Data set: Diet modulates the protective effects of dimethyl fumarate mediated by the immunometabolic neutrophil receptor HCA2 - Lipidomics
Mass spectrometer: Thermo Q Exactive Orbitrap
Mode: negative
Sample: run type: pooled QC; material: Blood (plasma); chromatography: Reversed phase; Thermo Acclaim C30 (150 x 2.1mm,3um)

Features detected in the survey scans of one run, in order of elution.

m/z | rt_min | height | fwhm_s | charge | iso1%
481.301 | 4.39 | 1.0e5 | 8 | 1 | 30
494.364 | 4.39 | 1.0e5 | 11 | 1 | 30
981.135 | 4.42 | 1.5e5 | 7 | 1 | 55
998.125 | 4.42 | 1.2e5 | 9 | 1 | 57
463.291 | 4.42 | 1.0e5 | 9 | 1 | 26
554.385 | 4.42 | 9.1e4 | 11 | 1 | 28
464.316 | 4.42 | 6.3e4 | 9 | 1 | 30
971.106 | 4.42 | 5.9e4 | 9 | 1 | 63
485.071 | 4.42 | 5.5e4 | 7 | 1 | 24
650.369 | 4.42 | 4.6e4 | 11 | - | -
718.357 | 4.42 | 3.6e4 | 9 | - | -
447.310 | 4.44 | 4.8e4 | 8 | 1 | 25
467.376 | 4.44 | 4.4e4 | 11 | 1 | 30
524.339 | 4.44 | 3.0e4 | 9 | 1 | 30
974.570 | 4.47 | 4.9e4 | 10 | 1 | 62
722.467 | 4.52 | 7.2e4 | 11 | 1 | 43
727.448 | 4.55 | 3.3e4 | 8 | 1 | 55
501.317 | 4.58 | 1.8e5 | 13 | 1 | 32
648.474 | 4.58 | 4.9e4 | 8 | 1 | 38
423.329 | 4.63 | 1.2e5 | 9 | 1 | 35
591.466 | 4.63 | 4.5e4 | 12 | 1 | 41
477.306 | 4.68 | 2.2e5 | 9 | 1 | 31
929.584 | 4.68 | 1.3e5 | 11 | 1 | 61
463.291 | 4.68 | 7.6e4 | 9 | 1 | 30
967.575 | 4.70 | 2.0e5 | 8 | 1 | 61
994.594 | 4.70 | 1.9e5 | 8 | 1 | 61
977.604 | 4.70 | 5.4e4 | 8 | 1 | 57
656.888 | 4.70 | 4.9e4 | 36 | - | -
751.923 | 4.70 | 3.9e4 | 22 | 1 | 26
709.435 | 4.70 | 3.8e4 | 8 | 1 | 56
1165.688 | 4.70 | 3.4e4 | 9 | 1 | 76
1225.781 | 4.70 | 3.2e4 | 6 | 1 | 92
293.177 | 4.72 | 9.8e4 | 12 | 1 | 18
391.136 | 4.72 | 9.5e4 | 9 | 1 | 20
401.164 | 4.72 | 9.3e4 | 9 | - | -
520.912 | 4.72 | 8.7e4 | 36 | 1 | 10
381.107 | 4.72 | 7.3e4 | 9 | 1 | 17
757.332 | 4.72 | 6.1e4 | 8 | - | -
611.400 | 4.72 | 6.0e4 | 6 | 1 | 41
815.364 | 4.72 | 5.8e4 | 6 | - | -
340.212 | 4.72 | 5.5e4 | 9 | - | -
323.221 | 4.72 | 5.3e4 | 8 | - | -
605.128 | 4.72 | 5.2e4 | 9 | 1 | 27
601.371 | 4.72 | 5.1e4 | 6 | 1 | 35
683.935 | 4.72 | 4.7e4 | 49 | 1 | 19
449.365 | 4.72 | 4.5e4 | 16 | 1 | 36
534.928 | 4.72 | 4.4e4 | 25 | - | -
602.916 | 4.72 | 4.1e4 | 23 | - | -
747.303 | 4.72 | 4.0e4 | 6 | - | -
683.071 | 4.72 | 3.5e4 | 8 | - | -
561.111 | 4.72 | 2.9e4 | 9 | - | -
612.871 | 4.72 | 2.9e4 | 28 | - | -
255.234 | 4.72 | 2.9e4 | 8 | - | -
533.457 | 4.72 | 2.7e4 | 6 | - | -
413.365 | 4.72 | 2.7e4 | 6 | - | -
547.095 | 4.76 | 1.1e5 | 8 | - | -
537.067 | 4.76 | 5.6e4 | 8 | 1 | 40
554.839 | 4.76 | 2.8e4 | 20 | - | -
530.868 | 4.76 | 2.8e4 | 25 | - | -
573.112 | 4.78 | 6.0e4 | 8 | - | -
417.152 | 4.81 | 5.9e4 | 8 | 1 | 38
427.180 | 4.81 | 5.5e4 | 8 | 1 | 27
407.123 | 4.81 | 4.8e4 | 8 | 1 | 32
281.250 | 4.81 | 3.6e4 | 8 | - | -
631.144 | 4.81 | 3.5e4 | 8 | 1 | 27
563.083 | 4.81 | 3.2e4 | 8 | - | -
349.237 | 4.81 | 3.0e4 | 8 | - | -
366.227 | 4.81 | 2.7e4 | 8 | - | -
596.396 | 4.83 | 3.0e5 | 11 | 1 | 29
708.491 | 4.83 | 9.2e4 | 9 | 1 | 45
729.182 | 4.83 | 8.9e4 | 8 | 1 | 60
622.412 | 4.83 | 6.3e4 | 12 | 1 | 31
562.390 | 4.83 | 4.7e4 | 11 | 1 | 34
732.372 | 4.83 | 2.7e4 | 11 | - | -
536.375 | 4.86 | 2.1e5 | 11 | 1 | 30
666.439 | 4.86 | 1.6e5 | 9 | 1 | 34
828.099 | 4.86 | 1.3e5 | 6 | 1 | 71
663.475 | 4.86 | 7.3e4 | 11 | 1 | 36
336.860 | 4.86 | 6.1e4 | 6 | - | -
603.453 | 4.86 | 6.1e4 | 11 | 1 | 38
818.071 | 4.86 | 6.0e4 | 6 | 1 | 64
664.384 | 4.86 | 3.7e4 | 11 | 1 | 29
783.102 | 4.86 | 3.0e4 | 6 | 1 | 55
773.073 | 4.86 | 2.7e4 | 8 | 1 | 59
606.417 | 4.89 | 8.3e4 | 9 | 1 | 31
689.490 | 4.91 | 4.3e4 | 9 | 1 | 35
629.469 | 4.91 | 3.0e4 | 8 | - | -
958.572 | 4.94 | 7.6e4 | 10 | 1 | 65
1314.718 | 5.01 | 1.5e5 | 8 | 1 | 73
987.622 | 5.01 | 1.4e5 | 9 | 1 | 75
951.174 | 5.01 | 6.9e4 | 9 | - | -
985.608 | 5.01 | 6.5e4 | 12 | - | -
611.235 | 5.03 | 3.7e5 | 7 | 1 | 25
815.197 | 5.03 | 3.1e5 | 7 | 1 | 39
523.263 | 5.03 | 2.7e5 | 9 | 1 | 42
747.210 | 5.03 | 2.2e5 | 7 | 1 | 41
577.318 | 5.03 | 1.9e5 | 10 | 1 | 47
1021.587 | 5.03 | 1.9e5 | 7 | 1 | 59
829.213 | 5.03 | 1.7e5 | 7 | - | -
693.238 | 5.03 | 1.1e5 | 9 | - | -
900.277 | 5.03 | 1.1e5 | 12 | - | -
1019.160 | 5.03 | 9.1e4 | 7 | - | -
806.246 | 5.03 | 9.0e4 | 10 | - | -
931.617 | 5.03 | 8.9e4 | 6 | - | -
601.207 | 5.03 | 8.7e4 | 9 | - | -
968.265 | 5.03 | 8.5e4 | 9 | 1 | 45
761.225 | 5.03 | 8.3e4 | 9 | - | -
487.379 | 5.03 | 7.4e4 | 12 | - | -
727.226 | 5.03 | 7.2e4 | 9 | - | -
336.859 | 5.03 | 6.2e4 | 13 | - | -
955.233 | 5.03 | 6.1e4 | 10 | - | -
591.250 | 5.03 | 6.1e4 | 7 | - | -
472.833 | 5.03 | 5.1e4 | 16 | - | -
679.223 | 5.06 | 2.7e5 | 7 | 1 | 34
465.339 | 5.06 | 2.3e5 | 9 | - | -
832.289 | 5.06 | 1.8e5 | 9 | 1 | 56
465.277 | 5.06 | 1.8e5 | 9 | - | -
1089.574 | 5.06 | 1.7e5 | 7 | 1 | 63
491.320 | 5.06 | 1.5e5 | 10 | - | -
941.217 | 5.06 | 1.5e5 | 10 | - | -
465.332 | 5.06 | 1.3e5 | 9 | - | -
883.186 | 5.06 | 1.2e5 | 7 | - | -
1157.561 | 5.06 | 1.1e5 | 6 | 1 | 81
758.504 | 5.06 | 1.0e5 | 10 | 1 | 34
595.263 | 5.06 | 1.0e5 | 9 | - | -
659.238 | 5.06 | 8.8e4 | 9 | - | -
751.270 | 5.06 | 7.5e4 | 8 | - | -
593.479 | 5.06 | 6.1e4 | 16 | 1 | 52
819.258 | 5.06 | 5.4e4 | 9 | - | -
486.850 | 5.06 | 5.3e4 | 12 | - | -
731.238 | 5.06 | 4.6e4 | 10 | - | -
873.230 | 5.08 | 1.8e5 | 10 | 1 | 35
492.323 | 5.08 | 8.5e4 | 9 | - | -
1145.181 | 5.08 | 6.0e4 | 6 | - | -
1036.253 | 5.08 | 5.3e4 | 9 | - | -
1077.193 | 5.08 | 5.1e4 | 10 | - | -
795.215 | 5.08 | 5.1e4 | 10 | - | -
540.822 | 5.08 | 3.7e4 | 17 | - | -
573.454 | 5.08 | 3.6e4 | 42 | - | -
344.005 | 5.08 | 3.2e4 | 24 | - | -
458.087 | 5.08 | 2.9e4 | 12 | - | -
805.243 | 5.11 | 2.3e5 | 10 | - | -
1009.205 | 5.11 | 1.4e5 | 10 | - | -
459.328 | 5.11 | 9.5e4 | 21 | - | -
441.089 | 5.11 | 5.0e4 | 66 | - | -
551.359 | 5.13 | 3.2e4 | 8 | - | -
752.515 | 5.16 | 1.2e5 | 8 | 1 | 46
692.772 | 5.20 | 2.7e4 | 10 | - | -
1029.596 | 5.22 | 2.8e4 | 7 | 1 | 51
978.598 | 5.25 | 2.2e5 | 9 | 1 | 72
550.353 | 5.25 | 3.3e4 | 9 | - | -
508.357 | 5.27 | 6.6e4 | 11 | 1 | 28
969.522 | 5.27 | 3.1e4 | 8 | - | -
1005.498 | 5.27 | 2.8e4 | 11 | 1 | 85
467.321 | 5.31 | 2.0e5 | 8 | 1 | 31
566.363 | 5.34 | 5.5e4 | 14 | 1 | 36
676.503 | 5.34 | 5.3e4 | 8 | 1 | 31
722.507 | 5.34 | 4.9e4 | 11 | - | -
547.309 | 5.34 | 4.8e4 | 8 | 1 | 36
564.299 | 5.34 | 3.2e4 | 8 | 1 | 34
552.369 | 5.39 | 3.1e4 | 10 | 1 | 26
422.308 | 5.41 | 9.8e4 | 9 | 1 | 30
1269.772 | 5.41 | 5.1e4 | 9 | 1 | 86
522.395 | 5.41 | 4.0e4 | 12 | 1 | 29
582.416 | 5.43 | 3.5e4 | 12 | 1 | 27
509.332 | 5.46 | 3.9e4 | 9 | 1 | 34
463.324 | 5.50 | 5.4e4 | 10 | 1 | 37
501.397 | 5.50 | 2.8e4 | 17 | 1 | 46
494.364 | 5.53 | 2.8e4 | 10 | 1 | 28
803.201 | 5.55 | 3.2e4 | 8 | 1 | 63
1277.725 | 5.60 | 3.6e4 | 10 | 1 | 65
590.447 | 5.62 | 5.2e4 | 17 | - | -
734.506 | 5.62 | 2.9e4 | 8 | 1 | 46
1250.737 | 5.69 | 5.5e4 | 14 | - | -
673.395 | 5.71 | 1.1e5 | 8 | 1 | 41
809.369 | 5.71 | 4.8e4 | 10 | - | -
741.383 | 5.71 | 3.9e4 | 8 | - | -
631.483 | 5.73 | 3.7e5 | 10 | 1 | 43
762.536 | 5.73 | 2.7e5 | 10 | 1 | 49
547.959 | 5.73 | 9.5e4 | 125 | - | -
615.945 | 5.73 | 8.0e4 | 15 | - | -
683.933 | 5.73 | 7.0e4 | 10 | - | -
895.467 | 5.73 | 6.6e4 | 10 | - | -
344.005 | 5.73 | 3.8e4 | 20 | - | -
734.830 | 5.73 | 3.3e4 | 86 | - | -
748.844 | 5.73 | 3.3e4 | 14 | - | -
440.081 | 5.73 | 2.9e4 | 4 | - | -
505.333 | 5.73 | 2.8e4 | 16 | - | -
1076.458 | 5.76 | 1.6e5 | 7 | 1 | 56
759.491 | 5.76 | 1.1e5 | 9 | 1 | 43
724.875 | 5.76 | 6.3e4 | 22 | - | -
827.480 | 5.76 | 5.9e4 | 11 | - | -
972.423 | 5.76 | 5.0e4 | 10 | - | -
963.454 | 5.76 | 4.7e4 | 7 | - | -
670.903 | 5.76 | 4.7e4 | 52 | - | -
1066.429 | 5.76 | 3.6e4 | 12 | - | -
466.939 | 5.76 | 3.0e4 | 16 | - | -
872.495 | 5.78 | 3.5e5 | 7 | 1 | 63
940.483 | 5.78 | 3.2e5 | 7 | 1 | 48
1008.470 | 5.78 | 2.3e5 | 7 | 1 | 64
